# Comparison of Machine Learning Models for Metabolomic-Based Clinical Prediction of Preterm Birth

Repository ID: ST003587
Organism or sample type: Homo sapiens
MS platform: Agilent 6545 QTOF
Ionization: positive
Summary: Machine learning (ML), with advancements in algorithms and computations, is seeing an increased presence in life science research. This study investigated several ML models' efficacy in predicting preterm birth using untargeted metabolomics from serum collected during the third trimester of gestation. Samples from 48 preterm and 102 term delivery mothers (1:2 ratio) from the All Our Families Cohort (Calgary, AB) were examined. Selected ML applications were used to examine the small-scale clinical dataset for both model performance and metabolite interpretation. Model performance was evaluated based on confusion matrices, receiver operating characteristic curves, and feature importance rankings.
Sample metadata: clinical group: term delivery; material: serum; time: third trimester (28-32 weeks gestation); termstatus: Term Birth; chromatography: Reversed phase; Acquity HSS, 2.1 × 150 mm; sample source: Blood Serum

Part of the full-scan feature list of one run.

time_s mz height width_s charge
76 216.097 1.2e3 3 -
76 266.159 1.2e3 2 -
76 153.040 1.1e3 4 -
76 191.021 1.1e3 4 -
76 190.053 1.0e3 4 -
76 348.164 9.2e2 2 -
76 267.058 9.1e2 2 -
76 299.195 9.1e2 3 -
76 110.070 9.1e2 4 -
76 293.170 8.7e2 3 -
76 196.096 8.0e2 6 -
76 156.102 7.8e2 5 -
76 254.123 7.4e2 2 -
76 251.043 7.4e2 5 -
76 315.001 7.3e2 5 -
76 234.097 7.1e2 4 -
76 139.050 6.8e2 4 -
76 174.992 6.5e2 6 -
76 201.123 6.4e2 3 -
76 247.129 6.3e2 3 -
76 230.113 6.1e2 4 -
76 114.091 5.9e2 4 -
76 204.124 5.5e2 7 -
76 439.328 5.5e2 2 -
76 353.273 5.4e2 2 -
76 326.122 5.1e2 3 -
76 337.061 5.1e2 2 -
76 199.116 3.8e3 3 -
76 124.076 3.5e3 5 -
76 159.028 3.1e3 8 -
76 172.133 2.8e3 4 -
76 215.175 2.7e3 4 -
76 190.107 2.6e3 4 -
76 102.091 2.4e3 5 -
76 218.174 2.3e3 4 -
76 95.049 2.2e3 3 -
76 216.122 1.8e3 3 -
76 176.091 1.6e3 3 -
76 190.143 1.6e3 5 -
76 344.132 1.4e3 3 1
76 96.044 1.3e3 4 -
76 293.242 1.2e3 3 -
76 318.118 1.1e3 2 -
76 247.078 9.5e2 7 -
76 260.112 9.4e2 4 -
76 160.107 9.3e2 6 -
76 248.112 8.9e2 4 -
76 234.133 8.7e2 3 -
76 226.107 8.5e2 4 -
76 312.110 8.3e2 3 -
76 275.123 7.6e2 4 -
76 84.044 7.5e2 5 -
76 144.076 7.3e2 5 -
76 98.096 7.3e2 4 -
76 259.128 6.4e2 4 -
76 203.139 6.3e2 4 -
76 209.089 6.0e2 7 -
76 140.143 6.0e2 5 -
76 315.190 5.7e2 3 -
76 187.112 5.5e2 3 -
76 260.158 5.3e2 3 -
76 122.096 5.1e2 5 -
77 213.123 3.5e3 5 -
77 147.044 2.8e3 3 -
77 91.054 2.6e3 3 -
77 186.149 2.2e3 6 -
77 198.112 2.1e3 6 -
77 184.097 1.9e3 6 -
77 148.097 1.5e3 4 -
77 104.053 1.5e3 3 -
77 153.065 1.4e3 7 -
77 152.070 1.4e3 6 -
77 200.164 1.3e3 4 -
77 172.169 1.2e3 4 -
77 230.138 1.1e3 5 -
77 172.097 1.1e3 5 -
77 328.222 1.0e3 4 -
77 117.054 8.5e2 5 -
77 170.118 7.3e2 5 -
77 128.081 7.2e2 4 -
77 210.086 7.1e2 4 -
77 228.122 6.0e2 2 -
77 242.102 5.1e2 4 -
77 310.147 5.0e2 3 -
77 138.091 2.1e3 6 -
77 143.032 1.6e3 7 -
77 123.116 1.4e3 4 -
77 236.999 1.2e3 5 -
77 241.154 1.1e3 9 -
77 149.080 9.1e2 5 -
77 100.075 8.7e2 5 -
77 200.127 6.9e2 6 -
77 142.122 6.2e2 4 -
77 260.043 5.2e2 6 -
77 180.101 3.4e3 5 -
77 124.086 2.0e3 5 -
77 110.059 1.3e3 6 -
77 337.145 1.0e3 7 -
77 233.099 8.2e2 8 -
77 218.138 7.4e2 6 -
77 323.027 6.6e2 4 -
77 206.139 5.9e2 6 -
77 130.526 5.3e2 5 -
78 89.070 3.6e3 5 -
78 231.084 2.6e3 11 1
78 140.040 1.5e3 7 -
78 150.018 1.3e3 7 -
78 246.134 7.0e2 4 -
78 181.101 5.2e2 5 -
78 305.120 5.1e2 7 -
78 210.110 1.7e3 7 1
78 196.042 1.1e3 7 -
78 162.017 9.6e2 7 -
78 111.053 9.5e2 6 -
78 135.003 3.1e3 9 -
78 276.143 2.5e3 7 -
78 198.148 1.1e3 6 -
79 119.036 1.4e3 7 -
79 172.040 1.1e3 7 -
79 244.994 2.3e3 12 -
79 139.075 5.1e2 8 -
79 221.033 1.9e3 7 -
79 186.074 9.8e2 5 -
79 193.975 5.0e2 7 -
80 176.030 5.0e2 6 -
80 337.041 2.1e3 11 -
80 126.053 7.3e2 9 -
81 138.052 1.7e3 12 -
81 261.094 1.7e3 9 -
83 112.530 1.7e3 15 -
83 81.009 5.5e2 17 -
83 115.075 5.3e2 6 -
84 216.029 1.1e3 6 -
84 262.096 5.6e2 8 -
84 215.069 1.3e3 7 -
85 269.054 2.5e3 13 -
85 154.084 1.3e3 6 -
85 233.032 5.4e2 18 -
85 157.142 9.6e2 8 -
85 69.069 5.2e2 4 -
85 174.019 6.3e2 6 -
85 200.089 5.5e2 8 -
86 213.110 5.1e2 2 -
87 191.972 7.7e2 12 -
87 217.104 1.8e3 8 -
87 131.929 5.7e2 17 -
88 379.051 5.7e2 5 -
88 311.065 1.0e3 5 -
89 86.517 2.1e3 14 -
89 219.017 1.7e3 4 -
89 117.054 2.5e3 5 -
89 131.001 2.4e3 11 -
89 133.535 8.4e2 4 -
89 179.057 5.8e2 5 -
90 188.000 1.4e3 15 -
90 94.504 1.3e3 15 -
90 223.049 8.0e2 6 -
90 85.498 5.8e2 14 -
90 107.523 5.5e2 4 -
90 240.084 3.3e3 4 -
90 224.128 8.6e2 6 -
91 154.047 3.8e3 13 -
91 249.028 9.6e2 5 -
91 211.069 8.4e2 5 -
91 218.103 5.1e2 7 -
91 113.963 3.7e3 130 -
91 215.053 2.9e3 6 -
91 228.084 1.7e3 6 -
91 215.089 1.4e3 5 -
91 162.998 9.1e2 5 -
91 176.030 8.8e2 6 -
91 273.094 7.0e2 10 -
91 171.026 5.8e2 5 -
92 152.032 7.6e2 6 -
92 369.106 7.4e2 3 -
92 327.095 3.2e3 9 -
92 143.117 3.2e3 5 -
92 66.004 1.8e3 71 -
92 277.059 6.2e2 4 -
92 312.111 6.8e2 4 -
93 191.023 2.9e3 7 -
93 251.021 2.1e3 6 -
93 250.105 1.4e3 5 -
93 206.995 1.4e3 6 -
93 124.028 5.7e2 3 -
93 124.991 5.5e2 4 -
93 137.045 2.1e3 7 -
93 275.047 1.4e3 5 -
93 229.067 1.3e3 26 -
93 241.066 8.0e2 13 -
93 250.013 7.9e2 8 -
93 269.185 7.8e2 18 -
93 196.096 6.9e2 8 -
93 262.013 5.3e2 5 -
93 395.059 5.1e2 4 -
93 339.095 3.1e3 5 1
93 247.049 1.5e3 5 -
93 378.142 6.3e2 4 -
94 164.920 1.9e3 5 -
94 142.939 7.7e2 7 -
94 118.028 6.9e2 5 -
94 351.095 6.6e2 4 -
94 127.036 6.0e2 6 -
94 274.096 5.9e2 4 -
94 282.190 5.4e2 6 -
94 269.030 5.2e2 5 -
94 134.107 3.2e3 7 -
94 316.136 2.7e3 6 1
94 302.094 8.8e2 5 -
94 361.077 7.9e2 6 -
94 312.118 7.6e2 5 -
94 200.000 6.8e2 6 -
94 187.094 5.2e2 7 -
94 366.143 1.6e3 5 -
94 320.100 6.1e2 8 -
94 269.087 5.3e2 6 -
95 232.026 5.4e2 8 -
95 405.189 5.0e2 4 -
95 154.084 3.2e3 4 -
95 189.007 1.5e3 9 -
95 128.070 1.4e3 8 -
95 280.091 7.9e2 7 -
95 285.178 7.4e2 3 -
95 360.063 5.6e2 5 -
95 217.154 5.1e2 5 -
95 163.047 5.0e2 6 -
95 155.082 2.4e3 6 -
95 262.097 1.5e3 7 -
95 109.076 6.1e2 6 -
96 327.190 7.0e2 10 -
97 190.108 1.3e3 6 -
97 365.141 1.2e3 9 -
98 199.058 2.5e3 8 -
98 98.060 1.8e3 6 -
98 213.092 8.7e2 5 -
98 138.053 2.2e3 7 -
98 234.133 5.6e2 10 -
98 242.100 6.4e2 13 -
99 182.079 2.6e3 7 -
99 155.117 5.2e2 4 -
100 144.113 2.8e3 6 -
101 86.517 2.0e3 56 -
101 251.136 9.8e2 6 -
101 230.157 6.3e2 7 -
102 152.070 2.8e3 7 -
102 150.052 2.7e3 9 -
102 88.076 1.3e3 6 -
103 174.052 6.4e2 6 -
103 269.054 1.5e3 20 -
103 204.123 1.2e3 8 -
103 225.123 9.4e2 7 -
103 222.110 6.6e2 7 -
104 200.128 2.3e3 6 -
104 146.118 9.0e2 5 -
104 102.001 8.6e2 5 -
104 136.112 8.0e2 10 -
104 104.039 5.9e2 16 -
104 247.105 9.6e2 8 -
104 96.044 6.0e2 6 -
104 165.063 5.9e2 6 -
105 253.068 7.3e2 6 -
106 289.089 3.2e3 4 -
106 162.036 1.1e3 7 -
106 166.047 6.7e2 8 -
106 179.079 6.5e2 11 -
106 284.110 5.1e2 23 -
106 213.073 3.4e3 7 1
106 237.035 8.6e2 6 -
106 198.148 1.2e3 4 -
106 132.044 9.2e2 6 -
107 109.023 5.8e2 8 -
107 133.051 8.6e2 5 -
107 97.065 5.3e2 10 -
108 178.010 5.2e2 35 -
108 124.990 1.4e3 6 -
108 188.128 5.9e2 10 -
108 115.075 1.2e3 7 -
109 258.118 7.1e2 6 -
109 137.019 8.5e2 46 -
109 321.016 6.6e2 44 -
110 88.932 8.3e2 79 -
110 216.134 5.8e2 8 -
110 175.083 3.1e3 6 -
111 203.139 2.3e3 6 -
111 168.123 1.2e3 6 -
111 95.026 2.8e3 7 -
111 201.073 2.5e3 14 -
111 189.052 1.4e3 5 -
111 103.086 1.2e3 6 -
111 141.049 1.1e3 6 -
111 193.997 1.1e3 34 -
111 303.036 5.4e2 11 -
112 125.068 1.2e3 5 -
112 293.090 7.4e2 7 -
112 89.060 6.0e2 7 -
112 133.033 5.3e2 6 -
113 262.164 5.6e2 7 -
113 184.028 5.5e2 7 -
114 187.057 1.5e3 6 -
114 255.084 9.5e2 5 -
114 259.078 8.3e2 9 -
114 314.120 7.3e2 7 -
114 157.047 2.1e3 4 -
114 116.016 1.0e3 6 -
114 217.098 7.5e2 7 -
115 97.969 7.4e2 98 -
115 124.544 5.7e2 8 -
115 235.034 2.6e3 2 -
115 293.147 2.1e3 6 -
115 275.109 1.1e3 7 -
115 210.074 2.1e3 6 -
115 200.103 6.0e2 8 -
116 196.094 2.1e3 6 -
116 171.020 1.8e3 7 -
116 220.100 8.4e2 7 -
117 223.105 1.6e3 10 -
117 269.185 1.4e3 7 -
117 181.058 8.3e2 8 -
117 116.070 8.2e2 8 -
118 147.003 2.4e3 7 -
118 277.059 1.6e3 8 -
118 90.091 1.2e3 10 -
118 139.535 7.5e2 8 -
118 231.084 3.0e3 8 -
118 186.082 2.5e3 7 -
118 273.094 9.0e2 12 -
119 166.039 1.6e3 5 -
119 359.067 1.1e3 5 -
119 182.079 9.8e2 8 -
119 231.017 9.8e2 7 -
119 151.036 5.7e2 7 -
119 138.053 5.6e2 7 -
119 225.074 5.0e2 8 -
119 113.523 2.2e3 8 -
119 100.075 1.3e3 10 -
119 93.010 8.0e2 6 -
119 242.011 6.8e2 8 -
120 217.038 1.2e3 7 -
120 184.094 5.7e2 12 -
120 219.017 5.0e2 10 -
120 246.206 5.4e2 7 -
120 183.063 7.8e2 8 -
121 247.072 2.9e3 7 -
121 204.123 1.6e3 7 -
121 182.985 1.1e3 106 -
121 191.972 7.1e2 76 -
122 217.154 2.5e3 12 1
123 88.075 1.2e3 8 -
123 195.063 6.6e2 7 -
123 234.133 2.4e3 13 -
123 239.077 1.3e3 7 -
124 253.118 9.4e2 7 -
125 246.133 1.2e3 12 -
125 262.128 1.1e3 10 -
125 321.141 5.4e2 14 -
126 144.048 2.8e3 4 1
126 141.958 3.6e3 106 -
126 181.133 5.3e2 6 -
126 246.103 1.4e3 9 -
127 198.074 1.3e3 8 -
127 252.123 7.5e2 8 -
127 281.090 5.2e2 5 -
128 189.043 1.8e3 5 -
128 272.135 7.4e2 6 -
128 127.073 1.3e3 6 -
128 166.047 5.1e2 14 -
128 294.154 1.4e3 6 -
128 122.096 1.0e3 10 -
129 81.009 5.2e2 7 -
129 156.026 1.2e3 6 -
129 215.089 1.1e3 14 -
129 156.063 8.9e2 7 -
129 118.047 5.7e2 5 -
130 187.094 2.2e3 7 -
131 242.100 7.4e2 6 -
132 191.079 2.1e3 8 -
132 101.060 9.6e2 7 -
132 227.052 8.0e2 6 -
132 132.053 6.5e2 7 -
132 248.113 5.1e2 12 -
133 247.049 1.8e3 7 -
133 99.044 2.7e3 6 -
133 139.036 2.6e3 7 -
133 124.076 7.5e2 7 -
133 124.028 2.4e3 7 -
133 203.089 6.9e2 14 -
133 267.133 6.0e2 8 -
134 155.001 2.5e3 7 -
134 186.074 7.2e2 7 -
134 98.518 9.3e2 7 -
134 277.065 5.7e2 5 -
134 240.084 7.2e2 9 -
135 320.095 1.1e3 6 -
135 157.047 3.0e3 7 -
136 204.123 1.2e3 6 -
137 113.060 7.6e2 7 -
137 193.045 8.5e2 7 -
139 228.969 8.8e2 33 -
139 216.196 7.4e2 9 -
140 247.129 1.2e3 8 -
